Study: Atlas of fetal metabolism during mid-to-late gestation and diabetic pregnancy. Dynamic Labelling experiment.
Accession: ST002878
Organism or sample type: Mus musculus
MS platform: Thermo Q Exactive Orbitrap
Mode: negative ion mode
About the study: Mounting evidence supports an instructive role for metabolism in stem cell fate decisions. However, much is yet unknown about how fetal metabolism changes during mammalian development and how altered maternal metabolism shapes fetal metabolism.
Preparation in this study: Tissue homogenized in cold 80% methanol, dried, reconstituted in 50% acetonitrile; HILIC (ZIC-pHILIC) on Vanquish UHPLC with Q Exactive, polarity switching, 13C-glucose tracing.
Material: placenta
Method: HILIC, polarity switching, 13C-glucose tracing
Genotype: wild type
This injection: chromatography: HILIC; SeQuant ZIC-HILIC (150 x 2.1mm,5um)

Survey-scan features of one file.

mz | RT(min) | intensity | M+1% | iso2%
140.9816 | 26.38 | 1.0e4 | - | -
166.0472 | 26.43 | 1.6e4 | - | -
763.2512 | 26.43 | 1.2e4 | - | -
259.1057 | 26.43 | 1.1e4 | - | -
374.2436 | 26.49 | 1.4e4 | - | -
236.1238 | 26.49 | 1.1e4 | - | -
105.0543 | 26.49 | 8.5e3 | - | -
82.9732 | 26.54 | 3.8e4 | - | -
122.9615 | 26.54 | 2.1e4 | - | -
100.9808 | 26.54 | 1.1e4 | - | -
162.9512 | 26.60 | 2.8e4 | - | -
124.0502 | 26.66 | 1.1e4 | - | -
178.9327 | 26.66 | 9.6e3 | - | -
207.1378 | 26.66 | 9.2e3 | - | -
241.0711 | 26.66 | 9.1e3 | - | -
792.7388 | 26.72 | 1.3e4 | - | -
241.1436 | 26.72 | 1.1e4 | - | -
628.7685 | 26.72 | 1.0e4 | - | -
197.0808 | 26.72 | 9.1e3 | - | -
886.2581 | 26.77 | 1.9e4 | - | -
210.1124 | 26.77 | 9.2e3 | - | -
226.1803 | 26.83 | 1.0e4 | - | -
292.1910 | 26.94 | 9.3e3 | - | -
355.8719 | 27.00 | 1.1e4 | - | -
313.0136 | 27.06 | 1.4e4 | - | -
95.0236 | 27.06 | 1.2e4 | - | -
92.0240 | 27.06 | 1.2e4 | - | -
754.4151 | 27.17 | 2.0e4 | - | -
264.1596 | 27.17 | 1.2e4 | - | -
82.9732 | 27.23 | 5.3e4 | - | -
194.9817 | 27.23 | 1.3e4 | - | -
103.0386 | 27.23 | 1.2e4 | - | -
951.1833 | 27.23 | 1.2e4 | - | -
820.7167 | 27.29 | 1.7e4 | - | -
719.0934 | 27.29 | 1.0e4 | - | -
153.0907 | 27.34 | 1.0e4 | - | -
251.1644 | 27.40 | 1.0e4 | - | -
906.6856 | 27.46 | 1.6e4 | - | -
282.2513 | 27.51 | 1.4e4 | - | -
926.6810 | 27.51 | 9.9e3 | - | -
74.9605 | 27.57 | 1.5e4 | - | -
608.7883 | 27.57 | 1.5e4 | - | -
315.0541 | 27.57 | 1.1e4 | - | -
654.7878 | 27.74 | 1.7e4 | - | -
